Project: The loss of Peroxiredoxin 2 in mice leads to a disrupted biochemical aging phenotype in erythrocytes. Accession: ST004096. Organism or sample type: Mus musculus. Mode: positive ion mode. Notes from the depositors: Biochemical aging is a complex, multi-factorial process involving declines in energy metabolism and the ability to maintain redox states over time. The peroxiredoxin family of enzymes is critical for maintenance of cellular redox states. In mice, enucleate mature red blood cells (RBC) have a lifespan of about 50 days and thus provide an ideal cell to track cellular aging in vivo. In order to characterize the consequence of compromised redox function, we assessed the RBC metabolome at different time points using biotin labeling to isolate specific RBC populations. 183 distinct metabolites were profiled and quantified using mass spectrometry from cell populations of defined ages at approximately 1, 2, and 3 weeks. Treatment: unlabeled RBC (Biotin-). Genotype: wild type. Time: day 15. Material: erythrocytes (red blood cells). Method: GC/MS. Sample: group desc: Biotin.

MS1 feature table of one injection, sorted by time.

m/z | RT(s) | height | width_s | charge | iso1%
126.1 | 644 | 6.0e4 | 1 | - | -
132.3 | 644 | 1.0e5 | 2 | - | -
71.6 | 645 | 7.1e4 | 1 | - | -
221.2 | 646 | 8.7e4 | 1 | - | -
72.2 | 647 | 7.8e4 | 3 | - | -
55.0 | 647 | 6.9e4 | 1 | - | -
201.2 | 648 | 6.0e4 | 1 | - | -
149.1 | 648 | 7.8e4 | 1 | - | -
129.1 | 648 | 6.7e4 | 2 | - | -
148.1 | 649 | 7.7e4 | 4 | - | -
281.1 | 649 | 1.1e5 | 3 | 1 | 31
218.3 | 649 | 9.7e4 | 1 | 1 | 24
191.1 | 650 | 9.6e4 | 4 | - | -
192.8 | 651 | 6.4e4 | 1 | - | -
131.0 | 651 | 7.2e4 | 2 | - | -
372.3 | 651 | 6.5e4 | 1 | - | -
72.3 | 651 | 8.9e4 | 2 | - | -
96.1 | 652 | 7.2e4 | 4 | - | -
133.1 | 653 | 1.0e5 | 2 | - | -
299.2 | 653 | 9.8e4 | 3 | - | -
117.0 | 653 | 8.4e4 | 2 | - | -
77.1 | 654 | 9.4e4 | 4 | - | -
74.2 | 656 | 6.6e4 | 4 | - | -
133.2 | 656 | 6.2e4 | 2 | - | -
191.2 | 656 | 8.9e4 | 2 | - | -
208.7 | 657 | 6.0e4 | 2 | - | -
96.1 | 657 | 8.1e4 | 3 | - | -
149.1 | 658 | 1.6e5 | 2 | - | -
146.1 | 658 | 7.7e4 | 1 | - | -
69.0 | 658 | 6.9e4 | 1 | - | -
132.9 | 658 | 8.9e4 | 2 | - | -
209.2 | 658 | 8.8e4 | 1 | 1 | 23
148.2 | 659 | 7.6e4 | 4 | - | -
206.4 | 660 | 8.9e4 | 2 | - | -
72.4 | 660 | 8.0e4 | 2 | - | -
71.8 | 661 | 6.6e4 | 1 | - | -
131.1 | 661 | 6.4e4 | 2 | - | -
96.1 | 661 | 7.6e4 | 3 | - | -
76.0 | 662 | 6.0e4 | 4 | - | -
281.8 | 662 | 6.4e4 | 2 | - | -
133.0 | 662 | 6.1e4 | 1 | - | -
209.1 | 663 | 1.2e5 | 4 | - | -
72.2 | 663 | 7.4e4 | 1 | - | -
73.7 | 663 | 8.5e4 | 1 | - | -
146.3 | 663 | 7.1e4 | 2 | - | -
192.3 | 663 | 6.5e4 | 2 | - | -
133.2 | 663 | 6.8e4 | 5 | - | -
281.1 | 664 | 1.3e5 | 3 | 1 | 30
96.0 | 664 | 7.9e4 | 2 | - | -
148.0 | 664 | 6.2e4 | 2 | - | -
299.1 | 664 | 7.3e4 | 4 | - | -
75.1 | 666 | 1.6e5 | 2 | - | -
69.0 | 666 | 7.2e4 | 1 | - | -
208.1 | 666 | 2.0e5 | 3 | - | -
96.1 | 667 | 8.8e4 | 3 | - | -
217.2 | 667 | 6.6e4 | 1 | - | -
147.4 | 667 | 1.3e5 | 2 | - | -
206.4 | 667 | 1.5e5 | 1 | - | -
77.0 | 668 | 8.1e4 | 5 | - | -
281.2 | 669 | 1.2e5 | 3 | - | -
318.3 | 669 | 7.7e4 | 2 | - | -
133.0 | 669 | 7.2e4 | 3 | - | -
146.4 | 670 | 7.8e4 | 3 | - | -
96.2 | 671 | 6.4e4 | 3 | - | -
209.2 | 671 | 9.9e4 | 2 | - | -
148.1 | 671 | 7.7e4 | 2 | - | -
77.0 | 672 | 7.8e4 | 2 | - | -
76.1 | 672 | 6.0e4 | 2 | - | -
69.0 | 673 | 8.1e4 | 1 | - | -
74.6 | 673 | 9.7e4 | 2 | - | -
206.4 | 674 | 9.7e4 | 6 | - | -
77.0 | 674 | 1.3e5 | 4 | - | -
96.1 | 674 | 6.6e4 | 1 | - | -
72.3 | 675 | 7.6e4 | 4 | - | -
148.1 | 675 | 9.3e4 | 2 | - | -
191.1 | 676 | 1.1e5 | 6 | - | -
74.2 | 676 | 6.4e4 | 2 | - | -
282.1 | 677 | 7.3e4 | 2 | - | -
146.7 | 678 | 1.9e5 | 2 | - | -
209.2 | 678 | 8.1e4 | 5 | - | -
144.2 | 679 | 1.3e5 | 1 | - | -
96.3 | 680 | 6.4e4 | 2 | - | -
206.2 | 681 | 8.5e4 | 4 | - | -
312.4 | 681 | 1.1e5 | 1 | - | -
72.3 | 681 | 2.2e5 | 2 | - | -
133.2 | 681 | 1.8e5 | 1 | - | -
146.3 | 681 | 1.6e5 | 1 | - | -
201.2 | 681 | 1.5e5 | 1 | - | -
56.1 | 681 | 1.0e5 | 2 | - | -
95.1 | 681 | 1.0e5 | 1 | - | -
115.1 | 681 | 1.0e5 | 1 | - | -
59.1 | 681 | 9.7e4 | 1 | - | -
70.2 | 681 | 8.7e4 | 2 | - | -
143.2 | 681 | 8.5e4 | 1 | - | -
80.9 | 681 | 8.4e4 | 2 | - | -
298.9 | 681 | 8.3e4 | 1 | - | -
185.1 | 681 | 7.0e4 | 1 | - | -
144.3 | 681 | 7.0e4 | 2 | - | -
58.1 | 681 | 6.3e4 | 1 | - | -
57.1 | 681 | 2.1e5 | 1 | - | -
71.9 | 681 | 1.9e5 | 2 | - | -
311.8 | 681 | 1.4e5 | 1 | - | -
71.2 | 681 | 1.3e5 | 2 | - | -
97.1 | 681 | 1.1e5 | 1 | - | -
61.0 | 681 | 1.0e5 | 2 | - | -
285.3 | 681 | 9.6e4 | 1 | - | -
269.3 | 681 | 8.1e4 | 1 | - | -
67.1 | 681 | 7.6e4 | 1 | - | -
84.1 | 681 | 7.5e4 | 1 | - | -
328.5 | 681 | 7.4e4 | 1 | - | -
159.1 | 681 | 6.7e4 | 1 | - | -
281.1 | 684 | 1.3e5 | 7 | - | -
148.1 | 685 | 7.1e4 | 2 | - | -
95.9 | 685 | 6.3e4 | 2 | - | -
55.2 | 686 | 6.5e4 | 1 | - | -
299.2 | 686 | 1.7e5 | 2 | - | -
206.5 | 687 | 1.3e5 | 2 | - | -
146.6 | 688 | 1.0e5 | 2 | - | -
76.2 | 688 | 6.9e4 | 3 | - | -
96.0 | 688 | 6.2e4 | 2 | - | -
265.1 | 691 | 6.3e4 | 1 | - | -
77.3 | 691 | 7.9e4 | 2 | - | -
133.0 | 691 | 8.6e4 | 4 | - | -
318.2 | 692 | 2.1e5 | 2 | - | -
319.1 | 692 | 9.9e4 | 1 | - | -
299.3 | 692 | 8.3e4 | 2 | - | -
221.2 | 692 | 7.6e4 | 1 | - | -
217.9 | 692 | 6.2e4 | 2 | - | -
191.2 | 692 | 1.9e5 | 2 | 1 | 22
204.2 | 692 | 1.2e5 | 1 | - | -
265.1 | 692 | 8.3e4 | 1 | - | -
193.2 | 692 | 6.8e4 | 2 | - | -
129.1 | 692 | 6.6e4 | 1 | - | -
55.2 | 692 | 6.1e4 | 2 | - | -
76.1 | 692 | 6.1e4 | 1 | - | -
96.3 | 693 | 9.1e4 | 1 | - | -
74.1 | 693 | 9.0e4 | 2 | - | -
206.4 | 693 | 1.1e5 | 2 | - | -
70.2 | 693 | 6.5e4 | 1 | - | -
148.1 | 694 | 1.1e5 | 4 | - | -
93.1 | 695 | 6.4e4 | 1 | - | -
209.3 | 695 | 7.4e4 | 9 | - | -
206.2 | 696 | 6.8e4 | 4 | - | -
70.1 | 697 | 1.2e5 | 2 | - | -
65.1 | 697 | 1.4e5 | 1 | - | -
103.1 | 697 | 1.0e5 | 2 | - | -
67.1 | 697 | 1.0e5 | 1 | - | -
106.2 | 697 | 1.0e5 | 1 | 1 | 14
148.2 | 697 | 9.9e4 | 3 | - | -
116.4 | 697 | 7.3e4 | 2 | - | -
83.1 | 697 | 6.6e4 | 2 | - | -
66.1 | 697 | 6.2e4 | 1 | - | -
54.7 | 697 | 2.3e5 | 2 | - | -
77.0 | 697 | 2.2e5 | 1 | - | -
119.1 | 697 | 2.2e5 | 1 | - | -
134.1 | 697 | 1.9e5 | 1 | - | -
78.1 | 697 | 1.8e5 | 1 | - | -
69.1 | 697 | 1.8e5 | 2 | - | -
89.3 | 697 | 1.7e5 | 1 | - | -
79.1 | 697 | 1.7e5 | 1 | - | -
117.1 | 697 | 1.5e5 | 1 | - | -
85.3 | 697 | 9.7e4 | 2 | - | -
56.2 | 697 | 8.5e4 | 2 | - | -
58.2 | 697 | 6.8e4 | 1 | - | -
273.3 | 697 | 6.5e4 | 2 | - | -
118.1 | 697 | 6.4e4 | 2 | - | -
97.2 | 697 | 6.1e4 | 1 | - | -
72.3 | 697 | 1.0e5 | 1 | - | -
217.2 | 697 | 9.1e4 | 2 | - | -
300.2 | 698 | 8.0e4 | 3 | - | -
191.1 | 700 | 8.7e4 | 2 | - | -
300.2 | 700 | 8.3e4 | 1 | - | -
132.7 | 700 | 7.6e4 | 1 | - | -
133.1 | 700 | 9.9e4 | 2 | - | -
96.2 | 700 | 6.8e4 | 1 | - | -
209.1 | 701 | 8.3e4 | 1 | - | -
55.1 | 701 | 6.1e4 | 1 | - | -
221.3 | 702 | 6.2e4 | 3 | - | -
301.1 | 702 | 6.8e4 | 1 | - | -
211.1 | 703 | 7.5e4 | 1 | - | -
133.0 | 706 | 1.2e5 | 3 | - | -
206.5 | 706 | 1.4e5 | 1 | - | -
117.1 | 707 | 6.4e4 | 2 | - | -
74.0 | 707 | 7.2e4 | 2 | - | -
59.2 | 707 | 6.0e4 | 2 | - | -
74.2 | 709 | 1.1e5 | 4 | - | -
328.4 | 709 | 8.0e4 | 1 | - | -
133.2 | 709 | 7.6e4 | 2 | - | -
327.4 | 709 | 1.5e5 | 2 | - | -
55.1 | 709 | 7.6e4 | 1 | - | -
132.8 | 710 | 7.7e4 | 2 | - | -
206.1 | 711 | 7.2e4 | 3 | - | -
66.1 | 711 | 6.8e4 | 1 | - | -
95.2 | 712 | 6.4e4 | 1 | - | -
96.7 | 713 | 6.2e4 | 1 | - | -
133.1 | 713 | 9.2e4 | 3 | - | -
146.4 | 715 | 1.0e5 | 2 | - | -
206.5 | 715 | 1.5e5 | 2 | - | -
132.1 | 715 | 6.8e4 | 1 | - | -
227.1 | 715 | 2.5e5 | 1 | - | -
